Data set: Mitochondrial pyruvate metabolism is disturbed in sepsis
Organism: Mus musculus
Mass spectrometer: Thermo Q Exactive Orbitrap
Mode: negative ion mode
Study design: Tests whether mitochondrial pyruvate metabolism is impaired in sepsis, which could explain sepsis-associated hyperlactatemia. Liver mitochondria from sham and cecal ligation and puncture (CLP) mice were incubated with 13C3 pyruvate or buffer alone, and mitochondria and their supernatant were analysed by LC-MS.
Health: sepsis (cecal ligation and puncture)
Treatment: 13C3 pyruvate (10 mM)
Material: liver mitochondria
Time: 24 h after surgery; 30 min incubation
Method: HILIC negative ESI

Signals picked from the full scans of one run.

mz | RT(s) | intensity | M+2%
303.222 | 1880 | 4.8e6 | -
413.235 | 1880 | 1.2e6 | -
385.234 | 1880 | 1.0e6 | -
731.629 | 1880 | 5.7e5 | -
75.810 | 1880 | 1.0e6 | -
403.156 | 1880 | 6.8e5 | -
341.278 | 1880 | 5.4e5 | -
821.521 | 1881 | 2.7e6 | -
303.243 | 1881 | 1.9e6 | -
799.566 | 1881 | 7.9e5 | -
882.518 | 1881 | 7.6e5 | -
399.219 | 1881 | 7.0e5 | -
212.070 | 1881 | 5.1e5 | -
808.511 | 1881 | 5.1e5 | -
306.241 | 1881 | 7.9e5 | -
303.224 | 1882 | 4.6e6 | -
387.321 | 1882 | 3.7e6 | -
556.433 | 1882 | 9.3e5 | -
820.519 | 1883 | 1.0e7 | -
425.337 | 1883 | 2.3e6 | -
477.281 | 1883 | 1.2e6 | -
750.595 | 1883 | 7.2e5 | -
280.225 | 1883 | 6.1e5 | -
456.387 | 1883 | 5.8e5 | -
465.285 | 1883 | 4.8e5 | -
636.510 | 1883 | 3.5e6 | -
98.939 | 1883 | 1.0e6 | -
304.244 | 1883 | 6.6e5 | -
629.454 | 1883 | 5.3e5 | -
259.242 | 1883 | 4.7e5 | -
339.207 | 1884 | 1.1e7 | 3
369.239 | 1884 | 1.6e6 | -
280.226 | 1884 | 1.1e6 | -
530.384 | 1884 | 7.1e5 | -
117.925 | 1884 | 5.5e5 | -
213.074 | 1884 | 5.0e5 | -
85.727 | 1884 | 4.6e5 | -
305.238 | 1884 | 1.4e7 | -
476.277 | 1884 | 4.0e6 | -
649.522 | 1884 | 2.8e6 | -
493.364 | 1884 | 2.1e6 | -
339.299 | 1884 | 2.0e6 | -
749.592 | 1884 | 1.2e6 | -
379.156 | 1884 | 6.6e5 | -
447.343 | 1884 | 5.1e5 | -
480.309 | 1885 | 3.9e6 | -
923.500 | 1885 | 2.4e6 | -
389.234 | 1885 | 1.8e6 | -
798.563 | 1885 | 1.6e6 | -
304.227 | 1885 | 1.2e6 | -
282.242 | 1885 | 9.6e5 | -
72.717 | 1885 | 8.4e5 | -
426.340 | 1885 | 6.7e5 | -
212.080 | 1885 | 4.9e5 | -
483.295 | 1885 | 4.7e5 | -
560.476 | 1885 | 9.9e6 | -
635.507 | 1885 | 7.1e6 | -
279.223 | 1885 | 6.1e6 | -
795.515 | 1885 | 5.6e6 | -
279.240 | 1885 | 5.4e6 | -
341.204 | 1885 | 3.5e6 | -
279.221 | 1885 | 2.7e6 | -
279.246 | 1885 | 1.1e6 | -
461.248 | 1886 | 1.4e6 | -
650.526 | 1886 | 1.3e6 | -
132.942 | 1886 | 9.9e5 | -
265.147 | 1886 | 6.5e5 | -
85.726 | 1886 | 5.2e5 | -
534.385 | 1886 | 4.7e5 | -
281.238 | 1887 | 1.5e7 | -
367.242 | 1887 | 4.0e6 | -
325.236 | 1887 | 1.6e6 | -
303.247 | 1887 | 8.7e5 | -
637.514 | 1887 | 7.5e5 | -
827.568 | 1887 | 5.2e5 | -
170.118 | 1887 | 2.0e6 | -
279.244 | 1887 | 1.5e6 | -
924.504 | 1887 | 1.2e6 | -
481.312 | 1887 | 1.0e6 | -
279.215 | 1887 | 9.4e5 | -
306.241 | 1887 | 9.0e5 | -
303.214 | 1887 | 8.4e5 | -
279.251 | 1887 | 6.6e5 | -
331.226 | 1887 | 6.4e5 | -
279.281 | 1887 | 6.1e5 | -
605.455 | 1887 | 5.8e5 | -
213.074 | 1887 | 5.1e5 | -
361.233 | 1888 | 1.6e6 | -
280.243 | 1888 | 1.1e6 | -
628.363 | 1888 | 7.3e5 | -
461.750 | 1888 | 7.3e5 | -
131.944 | 1888 | 4.5e6 | -
101.934 | 1888 | 2.4e6 | -
110.976 | 1888 | 1.8e6 | -
532.388 | 1888 | 1.5e6 | -
394.262 | 1888 | 7.1e5 | -
339.252 | 1888 | 6.3e5 | -
102.932 | 1888 | 6.0e5 | -
559.407 | 1888 | 5.0e5 | -
116.928 | 1889 | 1.2e7 | -
116.921 | 1889 | 6.8e6 | -
99.926 | 1889 | 6.2e6 | -
132.923 | 1889 | 5.7e6 | -
279.242 | 1889 | 2.3e6 | -
128.950 | 1889 | 1.7e6 | -
117.929 | 1889 | 1.5e6 | -
279.108 | 1889 | 6.9e5 | -
145.014 | 1889 | 6.6e5 | -
279.182 | 1889 | 5.3e5 | -
282.239 | 1889 | 5.6e5 | -
561.480 | 1890 | 2.2e6 | -
725.592 | 1890 | 1.1e6 | -
462.332 | 1890 | 7.5e5 | -
279.224 | 1891 | 7.6e6 | -
279.225 | 1891 | 6.6e6 | -
375.219 | 1891 | 8.4e5 | -
677.583 | 1891 | 5.5e5 | -
393.292 | 1891 | 5.1e5 | -
611.507 | 1891 | 5.7e6 | -
315.207 | 1891 | 4.2e6 | 35
113.926 | 1891 | 2.9e6 | -
625.523 | 1891 | 2.1e6 | -
881.514 | 1891 | 1.2e6 | -
858.518 | 1891 | 9.1e5 | -
85.727 | 1891 | 6.8e5 | -
133.923 | 1891 | 6.5e5 | -
469.436 | 1891 | 5.9e5 | -
613.514 | 1891 | 5.6e5 | -
803.568 | 1891 | 5.1e5 | -
774.563 | 1892 | 1.2e6 | -
369.274 | 1892 | 8.0e5 | -
581.455 | 1892 | 5.2e5 | -
797.522 | 1892 | 7.6e5 | -
774.525 | 1892 | 7.2e5 | -
726.595 | 1892 | 5.8e5 | -
612.510 | 1893 | 2.2e6 | -
626.526 | 1893 | 9.3e5 | -
214.081 | 1893 | 4.7e5 | -
481.299 | 1893 | 5.4e5 | -
402.311 | 1894 | 5.6e5 | -
280.244 | 1895 | 5.8e5 | -
326.268 | 1895 | 2.7e6 | -
658.577 | 1896 | 1.8e6 | 12
433.319 | 1896 | 1.2e6 | -
337.284 | 1896 | 1.6e6 | -
311.294 | 1897 | 4.1e6 | -
469.364 | 1897 | 1.9e6 | -
424.342 | 1897 | 1.2e6 | -
925.514 | 1897 | 6.3e5 | -
327.271 | 1898 | 5.4e5 | -
457.363 | 1899 | 2.6e6 | -
414.313 | 1899 | 2.1e6 | -
386.289 | 1899 | 1.6e6 | -
267.232 | 1899 | 9.3e6 | -
416.310 | 1900 | 6.5e5 | -
481.400 | 1901 | 9.1e5 | -
461.289 | 1901 | 5.0e5 | -
414.332 | 1903 | 7.5e5 | -
393.293 | 1903 | 5.5e5 | -
431.340 | 1904 | 7.5e5 | -
395.363 | 1904 | 6.8e5 | -
283.238 | 1904 | 6.1e5 | -
213.074 | 1904 | 5.8e5 | -
455.384 | 1904 | 6.3e6 | 4
378.336 | 1904 | 4.9e6 | -
437.290 | 1905 | 4.9e5 | -
459.379 | 1905 | 9.4e5 | -
458.367 | 1905 | 7.2e5 | -
695.311 | 1906 | 2.8e6 | -
331.254 | 1906 | 8.3e5 | -
580.362 | 1906 | 6.7e5 | -
413.289 | 1907 | 3.7e6 | -
332.269 | 1907 | 8.6e5 | -
339.324 | 1908 | 7.0e5 | -
393.346 | 1909 | 2.1e6 | -
365.223 | 1909 | 8.1e5 | -
255.223 | 1911 | 7.4e6 | -
585.489 | 1911 | 8.9e5 | -
305.236 | 1911 | 4.9e5 | -
535.473 | 1911 | 4.8e5 | -
355.294 | 1911 | 3.7e6 | -
634.577 | 1911 | 2.6e6 | -
857.515 | 1911 | 1.7e6 | -
389.244 | 1911 | 1.1e6 | 38
381.258 | 1912 | 1.7e6 | -
651.604 | 1912 | 9.7e5 | -
337.234 | 1912 | 1.6e6 | -
869.531 | 1912 | 7.8e5 | -
779.569 | 1912 | 5.9e5 | -
355.156 | 1912 | 5.4e5 | -
343.220 | 1912 | 5.0e5 | -
354.263 | 1912 | 4.8e5 | -
365.234 | 1913 | 2.5e6 | -
256.228 | 1913 | 1.8e6 | -
635.581 | 1913 | 1.1e6 | -
702.596 | 1913 | 9.0e5 | -
356.298 | 1913 | 8.6e5 | -
256.226 | 1913 | 8.1e5 | -
435.335 | 1913 | 6.2e5 | -
587.507 | 1913 | 9.4e6 | 7
601.523 | 1913 | 3.2e6 | -
414.357 | 1913 | 1.8e6 | -
291.208 | 1913 | 1.5e6 | -
609.509 | 1913 | 1.1e6 | 56
637.523 | 1913 | 1.0e6 | -
891.527 | 1913 | 7.2e5 | -
651.538 | 1913 | 5.7e5 | -
665.583 | 1913 | 5.5e5 | -
652.607 | 1913 | 5.1e5 | -
561.489 | 1914 | 5.3e6 | 9
750.563 | 1914 | 1.4e6 | -
316.255 | 1914 | 8.1e5 | -
269.247 | 1914 | 7.0e5 | -
417.284 | 1914 | 6.5e5 | -
870.533 | 1914 | 5.1e5 | -
152.035 | 1914 | 4.9e5 | -
301.237 | 1915 | 2.4e6 | -
701.593 | 1915 | 1.6e6 | -
653.583 | 1915 | 8.8e5 | -
483.326 | 1915 | 6.7e5 | -
393.293 | 1915 | 5.1e5 | -
909.545 | 1915 | 1.2e6 | -
368.246 | 1915 | 7.8e5 | -
533.454 | 1915 | 5.1e5 | -
255.218 | 1916 | 1.9e6 | -
602.526 | 1916 | 1.2e6 | -
254.048 | 1916 | 5.2e5 | -
255.274 | 1916 | 1.1e6 | -
288.229 | 1916 | 9.1e5 | -
445.319 | 1916 | 7.3e5 | -
255.251 | 1916 | 6.9e5 | -
293.205 | 1916 | 6.3e5 | -
196.170 | 1916 | 5.4e5 | -
351.218 | 1917 | 1.2e6 | -
673.393 | 1917 | 8.7e5 | -
255.276 | 1917 | 7.9e5 | -
255.212 | 1917 | 7.4e5 | -
601.410 | 1917 | 7.1e5 | -
311.167 | 1917 | 5.9e5 | -
315.252 | 1917 | 3.6e6 | -
341.223 | 1917 | 1.7e6 | -
113.024 | 1917 | 1.7e6 | -
255.189 | 1917 | 9.2e5 | -
910.548 | 1917 | 7.2e5 | -
455.420 | 1918 | 9.1e5 | -
611.536 | 1918 | 6.7e5 | -
255.197 | 1918 | 5.7e5 | -
530.372 | 1918 | 5.6e5 | -
132.923 | 1919 | 4.9e6 | -
821.531 | 1919 | 3.2e6 | -
117.919 | 1919 | 2.1e6 | -
258.242 | 1919 | 9.0e5 | -
325.182 | 1919 | 6.0e5 | -
749.523 | 1919 | 5.9e5 | -
255.269 | 1919 | 5.9e5 | -
379.250 | 1919 | 5.6e5 | -
255.266 | 1919 | 5.5e5 | -
504.393 | 1919 | 5.4e5 | -
255.248 | 1919 | 8.9e5 | -
383.255 | 1919 | 6.4e5 | -
764.548 | 1920 | 2.8e6 | 18
191.019 | 1920 | 4.7e5 | -
747.516 | 1920 | 4.3e6 | -
463.287 | 1920 | 1.2e6 | -
823.537 | 1920 | 5.3e5 | -
255.239 | 1921 | 5.2e6 | -
281.247 | 1921 | 1.2e7 | -
481.330 | 1921 | 1.7e6 | -
425.337 | 1921 | 1.4e6 | -
845.531 | 1921 | 1.0e6 | -
748.520 | 1922 | 2.0e6 | -
439.316 | 1922 | 1.6e6 | -
255.244 | 1922 | 1.5e6 | -
822.535 | 1923 | 1.7e6 | -
255.242 | 1923 | 1.8e6 | -
99.009 | 1923 | 9.8e5 | -
846.534 | 1923 | 5.4e5 | -
473.359 | 1924 | 7.7e5 | -
393.293 | 1924 | 4.7e5 | -
257.239 | 1924 | 8.6e6 | -
583.352 | 1924 | 1.4e6 | -
293.247 | 1924 | 9.1e5 | -
655.391 | 1924 | 4.9e5 | -
486.390 | 1925 | 6.4e5 | -
255.245 | 1925 | 4.7e5 | -
98.397 | 1925 | 1.6e6 | -
602.482 | 1925 | 1.5e6 | -
326.268 | 1925 | 1.3e6 | -
441.369 | 1925 | 1.2e6 | -
381.347 | 1926 | 1.0e6 | -
417.324 | 1926 | 5.8e5 | -
481.400 | 1927 | 1.2e6 | -
338.313 | 1928 | 8.9e5 | -
558.401 | 1928 | 5.0e5 | -
393.293 | 1928 | 4.7e5 | -
284.256 | 1928 | 4.6e5 | -
603.485 | 1929 | 6.3e5 | -
427.353 | 1929 | 4.8e5 | -
537.488 | 1929 | 5.5e6 | 8
281.234 | 1929 | 1.2e6 | -
281.262 | 1929 | 6.7e5 | -
281.239 | 1930 | 4.5e6 | -
317.223 | 1930 | 3.1e6 | -
281.236 | 1930 | 1.6e6 | -
377.235 | 1930 | 5.2e5 | -
671.465 | 1930 | 5.1e5 | -
337.309 | 1931 | 3.6e6 | -
96.960 | 1931 | 7.5e5 | -
355.262 | 1931 | 2.0e6 | -
319.220 | 1931 | 1.2e6 | -
98.396 | 1931 | 9.4e5 | -
338.324 | 1931 | 8.4e5 | -
440.373 | 1931 | 7.3e5 | -
98.509 | 1931 | 6.9e5 | -
790.563 | 1931 | 6.6e5 | -
314.245 | 1931 | 4.7e5 | -
98.397 | 1932 | 1.7e6 | -
391.250 | 1932 | 1.6e6 | -
614.526 | 1932 | 1.4e6 | -
727.608 | 1932 | 7.6e5 | -
282.259 | 1932 | 7.3e5 | -
862.550 | 1932 | 1.4e6 | -
70.314 | 1932 | 1.2e6 | -
341.267 | 1932 | 8.0e5 | -
500.333 | 1932 | 6.0e5 | -
337.320 | 1933 | 3.4e6 | -
888.555 | 1933 | 2.2e6 | -
327.252 | 1933 | 1.7e6 | -
627.538 | 1933 | 1.5e6 | -
523.375 | 1933 | 1.4e6 | -
284.266 | 1933 | 6.2e5 | -
213.074 | 1933 | 5.5e5 | -
577.433 | 1933 | 4.8e5 | -
281.239 | 1934 | 5.1e6 | 4
613.523 | 1934 | 3.6e6 | -
499.330 | 1934 | 1.8e6 | -
365.341 | 1934 | 1.4e6 | -
318.227 | 1934 | 7.1e5 | -
532.385 | 1934 | 5.1e5 | -
281.240 | 1935 | 4.7e6 | 5
775.453 | 1935 | 8.5e5 | -
100.926 | 1935 | 5.9e5 | -
501.327 | 1935 | 5.8e5 | -
281.255 | 1935 | 3.7e6 | -
283.262 | 1935 | 2.6e6 | -
574.415 | 1935 | 8.4e5 | -
620.456 | 1935 | 6.6e5 | -
200.858 | 1935 | 5.8e5 | -
776.579 | 1936 | 6.8e5 | -
212.070 | 1936 | 6.3e5 | -
281.257 | 1936 | 2.7e6 | -
397.342 | 1936 | 5.1e5 | -
284.258 | 1937 | 7.9e5 | -
889.558 | 1937 | 5.1e5 | -
281.199 | 1937 | 4.8e5 | -
281.296 | 1937 | 4.8e5 | -
861.546 | 1938 | 2.8e6 | -
576.430 | 1938 | 1.4e6 | -
281.260 | 1938 | 1.2e6 | -
363.249 | 1938 | 7.5e5 | -
281.241 | 1939 | 3.7e6 | -
727.454 | 1939 | 9.0e5 | -
453.369 | 1940 | 1.0e6 | -
282.261 | 1940 | 5.7e5 | -
524.378 | 1940 | 5.0e5 | -
346.284 | 1941 | 8.9e5 | -
115.922 | 1941 | 1.1e6 | -
331.262 | 1942 | 1.3e7 | 3
212.080 | 1942 | 5.2e5 | -
98.397 | 1943 | 1.8e6 | -
394.350 | 1943 | 4.8e5 | -
568.506 | 1944 | 7.8e5 | -
465.304 | 1944 | 7.6e6 | 5
441.337 | 1944 | 5.1e5 | -
98.397 | 1945 | 1.7e6 | -
212.070 | 1948 | 5.4e5 | -
297.278 | 1949 | 6.1e5 | -
98.397 | 1949 | 1.7e6 | -
797.532 | 1949 | 1.7e6 | -
605.406 | 1949 | 1.2e6 | -
98.397 | 1949 | 1.1e6 | -
417.332 | 1949 | 7.2e5 | -
469.437 | 1949 | 6.8e5 | -
626.346 | 1950 | 6.2e5 | -
602.346 | 1950 | 6.0e5 | -
536.443 | 1951 | 5.2e5 | -
269.247 | 1953 | 1.3e7 | 2
443.384 | 1953 | 7.4e5 | -
325.321 | 1953 | 6.4e5 | -
457.400 | 1954 | 8.9e6 | 5
634.472 | 1955 | 4.7e5 | -
433.356 | 1955 | 7.5e5 | -
299.269 | 1955 | 6.6e5 | -
455.421 | 1956 | 1.4e6 | -
98.061 | 1958 | 5.4e5 | -
534.464 | 1959 | 8.5e5 | -
329.198 | 1959 | 6.5e5 | -
588.430 | 1959 | 2.3e6 | -
469.400 | 1959 | 1.3e6 | -
415.305 | 1960 | 2.3e6 | -
